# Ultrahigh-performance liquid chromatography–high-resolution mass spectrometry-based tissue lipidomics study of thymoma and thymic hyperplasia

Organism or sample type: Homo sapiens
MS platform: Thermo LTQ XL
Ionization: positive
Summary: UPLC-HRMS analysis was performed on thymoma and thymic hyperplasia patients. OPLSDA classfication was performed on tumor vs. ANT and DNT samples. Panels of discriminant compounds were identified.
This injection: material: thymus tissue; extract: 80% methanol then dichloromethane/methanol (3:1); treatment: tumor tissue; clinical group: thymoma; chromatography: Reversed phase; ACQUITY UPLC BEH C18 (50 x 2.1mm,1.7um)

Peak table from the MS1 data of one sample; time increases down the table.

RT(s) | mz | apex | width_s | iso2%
898 | 860.731 | 2.0e4 | 14 | -
899 | 956.789 | 6.6e4 | 11 | -
899 | 992.844 | 1.3e4 | 13 | 33
899 | 1018.861 | 7.9e3 | 11 | -
900 | 958.805 | 7.3e4 | 10 | -
900 | 844.676 | 5.9e4 | 10 | -
900 | 744.668 | 1.4e4 | 7 | -
900 | 716.637 | 1.1e4 | 8 | -
900 | 964.814 | 9.4e3 | 14 | -
900 | 816.572 | 9.1e3 | 28 | -
901 | 928.757 | 3.9e4 | 14 | -
901 | 870.692 | 3.7e4 | 8 | 12
901 | 849.834 | 2.0e4 | 9 | -
901 | 560.574 | 1.9e4 | 7 | -
901 | 880.712 | 1.7e4 | 7 | 19
901 | 818.659 | 1.0e4 | 7 | -
901 | 990.827 | 9.4e3 | 10 | -
901 | 568.564 | 7.9e3 | 37 | -
901 | 649.651 | 7.8e3 | 8 | -
901 | 721.715 | 7.7e3 | 7 | -
902 | 772.272 | 8.8e4 | 11 | 34
902 | 718.590 | 1.1e4 | 7 | -
902 | 858.714 | 8.9e3 | 18 | -
903 | 630.617 | 8.0e4 | 7 | 11
903 | 670.609 | 3.1e4 | 7 | -
903 | 845.679 | 2.9e4 | 10 | -
903 | 894.691 | 1.7e4 | 7 | -
903 | 724.621 | 1.6e4 | 7 | -
903 | 696.590 | 1.4e4 | 5 | -
903 | 815.772 | 9.6e3 | 9 | -
904 | 974.746 | 1.6e4 | 7 | -
904 | 617.595 | 9.0e3 | 10 | -
905 | 591.581 | 6.7e4 | 7 | -
905 | 885.660 | 4.3e4 | 8 | 15
905 | 816.750 | 1.4e4 | 4 | -
905 | 203.927 | 1.0e4 | 8 | -
906 | 656.580 | 8.0e4 | 13 | 7
906 | 837.678 | 3.2e4 | 9 | -
906 | 667.669 | 2.7e4 | 6 | -
906 | 674.642 | 1.8e4 | 8 | -
906 | 196.809 | 1.4e4 | 11 | -
906 | 953.647 | 7.9e3 | 8 | -
907 | 685.615 | 2.9e4 | 15 | -
907 | 198.683 | 8.4e3 | 19 | -
908 | 240.268 | 6.8e4 | 6 | -
908 | 611.643 | 5.8e4 | 6 | -
908 | 523.554 | 3.3e4 | 6 | -
908 | 779.794 | 1.5e4 | 7 | -
909 | 762.659 | 2.8e4 | 11 | 12
909 | 734.627 | 2.0e4 | 7 | -
909 | 482.951 | 1.8e4 | 6 | -
909 | 828.644 | 1.7e4 | 7 | -
909 | 266.284 | 1.6e4 | 8 | -
910 | 884.730 | 1.1e4 | 19 | -
910 | 558.559 | 2.6e4 | 11 | -
910 | 1064.079 | 2.1e4 | 8 | 34
910 | 663.674 | 2.0e4 | 12 | -
910 | 796.700 | 1.3e4 | 10 | -
912 | 693.697 | 9.6e4 | 6 | 11
912 | 802.630 | 6.2e4 | 7 | 12
912 | 950.799 | 3.2e4 | 14 | -
912 | 938.778 | 2.9e4 | 15 | -
912 | 662.642 | 2.3e4 | 12 | -
912 | 934.287 | 1.6e4 | 7 | 47
912 | 923.770 | 1.4e4 | 13 | -
912 | 196.810 | 1.3e4 | 23 | -
912 | 532.527 | 1.2e4 | 14 | -
912 | 532.557 | 1.1e4 | 10 | -
912 | 768.669 | 1.1e4 | 14 | -
912 | 674.654 | 1.1e4 | 7 | -
913 | 118.086 | 9.3e4 | 96 | -
913 | 822.715 | 3.2e4 | 9 | 13
913 | 794.685 | 2.6e4 | 10 | -
913 | 665.690 | 2.0e4 | 9 | -
913 | 910.746 | 1.4e4 | 18 | -
913 | 719.711 | 8.6e3 | 9 | -
914 | 812.696 | 9.4e4 | 6 | -
914 | 559.554 | 2.7e4 | 7 | -
915 | 710.643 | 8.5e4 | 5 | -
915 | 560.575 | 7.0e4 | 7 | 6
915 | 534.542 | 5.6e4 | 5 | -
915 | 650.643 | 3.1e4 | 7 | -
915 | 367.335 | 2.5e4 | 8 | -
915 | 734.642 | 2.4e4 | 8 | -
915 | 922.767 | 2.3e4 | 15 | -
915 | 620.632 | 2.1e4 | 6 | -
915 | 951.802 | 2.0e4 | 12 | -
915 | 578.596 | 1.8e4 | 6 | -
915 | 577.601 | 1.1e4 | 7 | -
915 | 848.731 | 1.0e4 | 13 | -
915 | 1036.872 | 8.3e3 | 9 | -
915 | 369.350 | 7.9e3 | 8 | -
915 | 706.611 | 7.8e3 | 8 | -
916 | 586.590 | 1.3e4 | 7 | -
916 | 1010.856 | 1.0e4 | 11 | -
916 | 535.561 | 8.6e3 | 6 | -
917 | 976.814 | 2.4e4 | 15 | -
917 | 696.612 | 9.0e3 | 12 | -
918 | 663.570 | 1.1e5 | 8 | 8
918 | 874.651 | 2.7e4 | 13 | -
